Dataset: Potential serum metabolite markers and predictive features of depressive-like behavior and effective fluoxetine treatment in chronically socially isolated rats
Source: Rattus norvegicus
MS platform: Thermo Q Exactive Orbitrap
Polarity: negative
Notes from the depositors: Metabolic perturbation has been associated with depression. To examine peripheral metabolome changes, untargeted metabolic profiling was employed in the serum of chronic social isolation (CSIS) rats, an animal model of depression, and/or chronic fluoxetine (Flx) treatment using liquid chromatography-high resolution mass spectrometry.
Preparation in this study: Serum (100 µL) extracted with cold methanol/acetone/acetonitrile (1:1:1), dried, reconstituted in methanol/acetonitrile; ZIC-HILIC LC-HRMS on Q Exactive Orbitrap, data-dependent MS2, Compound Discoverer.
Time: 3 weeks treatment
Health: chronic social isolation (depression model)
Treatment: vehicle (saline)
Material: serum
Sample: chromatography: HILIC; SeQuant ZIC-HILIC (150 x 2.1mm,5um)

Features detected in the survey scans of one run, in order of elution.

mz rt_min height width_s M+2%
310.0965 7.30 2.6e5 17 -
497.1672 7.30 1.9e5 13 -
118.9054 7.30 1.9e5 73 -
116.9085 7.30 1.8e5 73 -
264.0546 7.30 1.3e5 17 -
249.0075 7.30 1.2e5 13 -
160.8979 7.30 4.7e4 27 -
690.5086 7.30 4.2e4 13 -
162.8950 7.30 4.1e4 27 -
373.0921 7.30 4.0e4 17 -
316.1103 7.30 3.8e4 20 -
324.1122 7.30 3.3e4 17 -
483.1520 7.30 2.9e4 17 -
221.9819 7.30 2.9e4 13 -
100.0050 7.30 2.5e4 63 -
243.0548 7.30 2.1e4 13 -
249.0776 7.30 2.0e4 17 -
159.8704 7.30 2.0e4 20 -
89.0075 7.30 1.8e4 43 -
193.8163 7.30 1.7e4 13 -
94.0054 7.30 1.6e4 67 -
194.9249 7.30 9.3e3 20 -
129.0320 7.30 8.0e3 20 -
110.9771 7.30 8.0e3 13 -
220.9842 7.36 3.1e5 17 -
197.8086 7.36 3.1e5 20 -
195.8115 7.36 2.4e5 23 -
377.0698 7.36 2.2e5 13 -
243.1714 7.36 1.8e5 13 -
228.0103 7.36 1.7e5 13 -
199.8057 7.36 1.6e5 20 -
189.8588 7.36 7.5e4 17 -
457.0268 7.36 6.7e4 13 -
241.0725 7.36 4.7e4 13 -
141.8691 7.36 4.5e4 17 -
769.5581 7.36 3.9e4 10 -
354.1194 7.36 3.4e4 13 -
201.8028 7.36 2.2e4 17 -
199.0729 7.36 2.2e4 23 -
146.9671 7.36 1.4e4 17 -
125.8744 7.36 1.4e4 20 -
277.0736 7.36 1.0e4 20 -
126.9063 7.36 9.0e3 23 -
134.8663 7.41 2.0e5 60 -
155.8753 7.41 1.2e5 27 -
187.8617 7.41 1.1e5 20 -
136.8644 7.41 8.6e4 63 -
144.0313 7.41 8.0e4 20 -
215.0334 7.41 7.5e4 27 -
222.0810 7.41 6.8e4 10 -
157.8732 7.41 6.1e4 23 -
257.8194 7.41 5.9e4 17 -
477.1215 7.41 5.5e4 13 -
255.8222 7.41 4.4e4 17 -
143.8662 7.41 3.6e4 17 -
214.8806 7.41 2.8e4 20 -
115.0221 7.41 2.5e4 34 -
217.0301 7.41 2.5e4 23 -
189.9322 7.41 2.0e4 30 -
159.8797 7.41 1.9e4 13 -
191.8558 7.41 1.8e4 13 -
144.9605 7.41 1.6e4 27 -
259.8161 7.41 1.6e4 13 -
231.0624 7.41 1.6e4 13 -
164.8919 7.41 1.3e4 27 -
121.0421 7.41 9.4e3 47 -
178.9212 7.41 7.9e3 13 -
103.0411 7.47 3.7e5 47 -
205.9970 7.47 2.9e5 13 -
162.8402 7.47 2.9e5 20 -
126.9372 7.47 2.3e5 60 -
429.0826 7.47 1.8e5 10 -
231.9319 7.47 1.7e5 100 -
430.0269 7.47 1.2e5 13 -
66.0097 7.47 9.9e4 130 -
333.0434 7.47 8.7e4 13 -
164.8370 7.47 8.5e4 17 -
178.8813 7.47 7.8e4 40 -
194.9975 7.47 6.0e4 13 -
808.5127 7.47 5.2e4 20 -
287.6115 7.47 3.6e4 13 -
157.0126 7.47 3.3e4 33 -
127.0889 7.47 3.2e4 13 -
79.9570 7.47 3.2e4 13 -
215.0026 7.47 2.5e4 20 -
232.9320 7.47 1.6e4 23 -
153.0316 7.47 1.4e4 44 -
109.0421 7.47 1.2e4 30 -
362.8751 7.47 1.1e4 20 -
206.7896 7.52 3.0e5 10 -
199.9974 7.52 2.7e5 13 -
204.7919 7.52 1.8e5 10 -
418.0272 7.52 1.4e5 13 -
288.6194 7.52 1.1e5 16 -
401.0005 7.52 6.5e4 13 -
611.7469 7.52 5.1e4 10 -
321.0436 7.52 4.9e4 16 -
188.0936 7.52 3.7e4 10 -
481.2357 7.52 3.3e4 10 -
257.0782 7.52 3.3e4 20 -
422.9822 7.52 2.5e4 13 -
266.0961 7.52 2.1e4 57 -
485.2673 7.52 1.9e4 20 -
102.9499 7.52 1.1e4 26 -
285.7076 7.58 4.3e5 10 -
333.0074 7.58 3.7e5 13 -
287.7052 7.58 3.7e5 10 -
248.7410 7.58 3.6e5 16 -
252.0430 7.58 2.9e5 16 -
241.7582 7.58 1.4e5 20 -
289.7025 7.58 1.2e5 10 -
254.7341 7.58 1.0e5 16 -
786.5300 7.58 8.5e4 16 -
788.5446 7.58 8.2e4 16 -
173.0099 7.58 8.1e4 20 -
434.9460 7.58 6.8e4 13 -
294.0653 7.58 6.5e4 10 -
347.0377 7.58 5.3e4 16 -
253.0509 7.58 4.3e4 16 -
301.7700 7.58 3.3e4 16 -
208.0549 7.58 2.0e4 63 -
203.8203 7.58 2.0e4 23 -
111.0102 7.58 2.0e4 26 -
171.0421 7.58 1.1e4 23 -
150.9926 7.58 9.8e3 20 -
252.0548 7.63 2.6e5 10 -
451.0068 7.63 2.5e5 10 -
369.0826 7.63 1.5e5 13 -
345.0190 7.63 1.2e5 16 -
409.2363 7.63 1.1e5 20 -
126.0321 7.63 7.8e4 20 -
435.2524 7.63 7.6e4 20 -
78.9166 7.63 5.1e4 23 -
186.9441 7.63 4.9e4 16 -
228.9720 7.63 4.2e4 20 -
308.6760 7.63 4.2e4 16 -
286.9771 7.63 3.4e4 20 -
253.0018 7.63 3.1e4 13 -
134.0008 7.63 2.2e4 77 -
437.2675 7.63 2.2e4 20 -
220.7672 7.69 3.4e5 20 -
126.9236 7.69 3.3e5 13 -
537.1618 7.69 2.9e5 13 107
180.8278 7.69 2.6e5 13 -
78.9216 7.69 2.6e5 13 -
184.8235 7.69 2.5e5 13 -
80.9197 7.69 2.5e5 13 -
513.1620 7.69 2.0e5 13 109
387.6707 7.69 1.6e5 13 -
290.6952 7.69 1.5e5 13 -
302.6816 7.69 1.3e5 16 -
226.7614 7.69 1.2e5 23 -
304.6802 7.69 1.2e5 20 -
347.0168 7.69 1.2e5 16 -
345.7189 7.69 9.2e4 13 -
306.6781 7.69 7.9e4 20 -
80.9363 7.69 7.4e4 13 -
89.0475 7.69 7.3e4 47 -
489.1624 7.69 7.0e4 13 -
78.9376 7.69 6.7e4 13 -
491.1595 7.69 5.4e4 13 -
89.0021 7.69 5.4e4 26 -
337.0388 7.69 4.6e4 23 -
347.7163 7.69 4.5e4 13 -
184.9463 7.69 4.3e4 16 -
296.7039 7.69 4.2e4 13 -
378.6031 7.69 4.2e4 13 -
374.0640 7.69 4.2e4 16 -
226.8475 7.69 4.1e4 13 -
372.0663 7.69 4.1e4 16 -
251.0038 7.69 3.4e4 13 -
296.7004 7.69 3.2e4 13 -
288.9750 7.69 3.1e4 20 -
407.2204 7.69 2.7e4 13 -
73.6736 7.69 2.3e4 13 -
74.1731 7.69 2.1e4 13 -
303.7677 7.69 1.8e4 16 -
221.9740 7.69 1.7e4 13 -
124.9256 7.74 3.2e5 13 -
393.6641 7.74 1.5e5 10 -
553.1018 7.74 1.4e5 13 -
180.8429 7.74 1.1e5 20 -
178.8450 7.74 1.0e5 16 -
390.0227 7.74 9.3e4 16 -
392.0207 7.74 9.0e4 20 -
303.6811 7.74 6.5e4 13 -
305.6795 7.74 5.6e4 13 -
301.6829 7.74 5.2e4 16 -
93.0101 7.74 4.9e4 53 -
296.6689 7.74 3.6e4 13 -
473.2306 7.74 3.6e4 20 -
148.9052 7.74 3.3e4 13 -
358.0511 7.74 3.0e4 16 -
113.0006 7.74 2.5e4 90 -
122.0009 7.74 2.5e4 56 -
222.7594 7.74 2.0e4 13 -
118.0061 7.74 1.7e4 60 -
304.0132 7.80 4.0e5 13 -
260.9801 7.80 2.8e5 23 -
258.9821 7.80 2.7e5 23 -
417.9968 7.80 2.3e5 13 -
415.9987 7.80 2.1e5 13 -
267.8503 7.80 9.9e4 20 -
167.0028 7.80 2.6e4 30 -
168.9821 7.80 2.3e4 20 -
151.0623 7.85 4.0e5 10 -
170.9979 7.85 3.9e5 10 -
197.0674 7.85 3.8e5 10 -
365.1352 7.85 1.4e5 17 -
478.3299 7.85 6.2e4 20 -
193.0360 7.85 4.6e4 23 -
313.0929 7.85 3.8e4 17 -
416.9953 7.85 3.6e4 26 -
434.0221 7.85 3.3e4 13 -
118.0173 7.85 1.5e4 77 -
78.9578 7.85 1.1e4 40 -
115.0161 7.85 1.1e4 24 -
149.0254 7.85 1.0e4 90 -
178.8161 7.91 3.0e5 17 -
176.8182 7.91 2.0e5 20 -
180.8138 7.91 1.6e5 17 -
207.9947 7.91 1.4e5 17 -
126.9969 7.91 8.8e4 13 -
160.0414 7.91 8.1e4 13 -
122.9771 7.91 4.1e4 13 -
94.9816 7.91 4.1e4 13 -
182.8113 7.91 2.0e4 17 -
121.0056 7.91 1.9e4 30 -
144.9246 7.91 1.5e4 44 -
526.2942 7.96 3.4e5 13 -
528.3098 7.96 3.0e5 13 -
506.3252 7.96 2.4e5 13 -
106.9821 7.96 1.5e5 13 -
508.3414 7.96 1.2e5 13 -
387.2865 7.96 1.1e5 17 -
255.0804 7.96 1.1e5 20 -
262.1295 7.96 9.6e4 13 -
188.0936 7.96 6.1e4 13 -
138.0319 7.96 4.4e4 13 -
73.0297 7.96 4.2e4 24 -
93.0102 7.96 3.5e4 27 -
138.0208 7.96 3.1e4 44 -
303.2326 7.96 2.0e4 27 -
193.0724 7.96 1.9e4 63 -
245.9473 7.96 1.4e4 24 -
92.0351 8.02 3.8e5 53 -
153.0316 8.02 3.7e5 10 -
597.3047 8.02 3.6e5 13 -
346.0812 8.02 3.4e5 10 -
504.3096 8.02 3.1e5 13 -
86.0002 8.02 2.6e5 43 -
595.2892 8.02 2.4e5 13 -
494.3252 8.02 2.0e5 13 -
283.2633 8.02 1.2e5 10 -
239.0775 8.02 1.1e5 10 -
161.0101 8.02 7.4e4 46 -
89.0031 8.02 7.3e4 50 -
230.9969 8.02 7.2e4 24 -
447.0599 8.02 6.9e4 30 -
187.9426 8.02 5.6e4 27 -
548.2970 8.02 5.0e4 17 -
150.9989 8.02 4.8e4 113 -
162.8950 8.02 4.0e4 27 -
159.0672 8.02 3.5e4 93 -
99.0097 8.02 3.4e4 63 -
140.0113 8.02 3.1e4 27 -
150.0570 8.02 3.0e4 24 -
279.2326 8.02 2.8e4 13 -
268.9973 8.02 2.7e4 17 -
182.0468 8.02 2.6e4 20 -
189.9324 8.02 2.3e4 63 -
233.1549 8.02 2.3e4 67 -
430.0314 8.02 2.2e4 20 -
146.0470 8.02 2.2e4 10 -
82.0303 8.02 2.1e4 60 -
165.0202 8.02 2.0e4 20 -
134.8959 8.02 1.8e4 24 -
110.0261 8.02 1.8e4 24 -
229.9527 8.02 1.8e4 20 -
189.0413 8.02 1.7e4 17 -
194.0827 8.02 1.6e4 17 -
362.8753 8.02 1.5e4 20 -
89.0414 8.02 1.4e4 60 -
319.2277 8.02 1.3e4 47 -
124.0416 8.02 1.2e4 27 -
266.0880 8.07 4.4e5 14 -
134.8663 8.07 3.5e5 20 -
231.9319 8.07 3.0e5 27 -
145.0153 8.07 3.0e5 53 -
258.0565 8.07 3.0e5 14 -
220.0830 8.07 2.3e5 20 -
136.8643 8.07 1.4e5 20 -
255.2328 8.07 1.3e5 10 -
310.1141 8.07 1.2e5 14 -
585.3045 8.07 1.0e5 10 -
438.2625 8.07 8.9e4 14 -
474.2621 8.07 8.1e4 10 -
178.8813 8.07 7.0e4 20 -
544.3041 8.07 4.3e4 14 -
152.9874 8.07 3.2e4 20 -
248.9219 8.07 3.2e4 20 -
232.9320 8.07 2.9e4 24 -
180.8796 8.07 2.9e4 20 -
142.0520 8.07 2.8e4 27 -
126.0209 8.07 2.6e4 33 -
165.9067 8.07 2.2e4 20 -
157.0154 8.07 2.1e4 24 -
115.0221 8.07 2.1e4 20 -
84.9912 8.07 1.7e4 27 -
146.0373 8.07 1.4e4 30 -
119.0264 8.07 1.3e4 30 -
99.9267 8.07 1.2e4 27 -
77.0157 8.07 7.8e3 20 -
103.0411 8.13 4.4e5 53 -
215.0334 8.13 4.0e5 14 -
242.0520 8.13 2.3e5 20 -
155.8753 8.13 1.8e5 20 -
217.0301 8.13 1.4e5 14 -
310.0965 8.13 1.2e5 17 -
157.8732 8.13 8.0e4 24 -
215.0679 8.13 5.8e4 17 -
635.2842 8.13 4.4e4 14 -
163.9092 8.13 3.9e4 17 -
188.9500 8.13 3.2e4 34 -
138.8613 8.13 2.8e4 24 -
221.0127 8.13 2.7e4 50 -
364.1071 8.13 2.0e4 24 -
144.9605 8.13 2.0e4 40 -
186.9348 8.13 1.3e4 17 -
135.0772 8.13 1.1e4 24 -
146.9397 8.19 1.2e5 70 -
71.0139 8.19 1.2e5 80 -
157.0127 8.19 3.6e4 67 -
570.2837 8.19 2.0e4 17 -
146.9245 8.19 1.8e4 50 -
234.0812 8.19 1.5e4 20 -
878.5923 8.25 1.8e5 10 -
195.0516 8.25 5.4e4 17 -
89.0361 8.25 3.0e4 67 -
324.0722 8.25 2.6e4 17 -
870.5867 8.30 1.1e5 10 -
824.5456 8.30 1.0e5 14 -
841.5801 8.30 6.5e4 10 -
171.9479 8.30 4.3e4 14 -
522.2837 8.36 4.5e5 20 -
800.5455 8.36 3.3e5 10 -
524.2997 8.36 2.7e5 17 -
60.4762 8.36 1.9e5 14 -
812.5820 8.36 9.7e4 13 -
89.0182 8.36 3.6e4 56 -
868.5711 8.36 3.4e4 17 -
60.4753 8.36 2.6e4 20 -
520.2678 8.42 4.5e5 17 -
111.0214 8.42 3.4e5 13 -
209.0673 8.42 2.8e5 26 -
788.5458 8.42 2.5e5 10 -
310.0019 8.42 2.1e5 10 -
816.5767 8.42 2.0e5 13 -
842.5559 8.42 1.6e5 20 -
790.5586 8.42 1.1e5 10 -
255.0725 8.42 7.8e4 20 -
742.5406 8.42 7.0e4 10 -
89.1754 8.42 6.5e4 17 -
137.0255 8.42 6.3e4 60 -
193.0360 8.42 4.6e4 43 -
282.9911 8.42 3.0e4 13 -
344.1350 8.47 4.1e5 13 -
238.1299 8.47 4.0e5 13 -
776.5457 8.47 3.2e5 13 -
184.0753 8.47 2.9e5 13 -
774.5304 8.47 2.1e5 13 -
790.5978 8.47 1.7e5 13 -
846.5871 8.47 1.4e5 13 -
844.5704 8.47 9.7e4 13 -
225.5495 8.47 9.6e4 16 -
186.0724 8.47 7.8e4 13 -
588.2946 8.47 6.4e4 17 -
494.2525 8.47 6.1e4 13 -
792.5758 8.47 6.1e4 13 -
788.5821 8.47 5.4e4 13 -
211.0941 8.47 4.7e4 13 -
762.5662 8.47 4.3e4 13 -
89.0141 8.47 3.8e4 30 -
190.9292 8.53 3.1e5 50 -
560.2630 8.53 3.0e5 13 -
764.5819 8.53 2.6e5 10 -
239.0776 8.53 2.4e5 13 -
750.5302 8.53 2.1e5 13 -
764.5455 8.53 1.7e5 13 -
89.0155 8.53 6.0e4 16 -
816.5359 8.53 4.6e4 23 -
192.9295 8.53 4.4e4 26 -
102.9499 8.53 3.6e4 23 -
808.5979 8.53 3.0e4 16 -
235.9265 8.53 2.9e4 37 -
128.9609 8.53 2.4e4 57 -
221.0672 8.53 2.2e4 23 -
188.9339 8.53 1.8e4 63 -
103.0411 8.58 4.2e5 16 -
126.9371 8.58 3.8e5 43 -
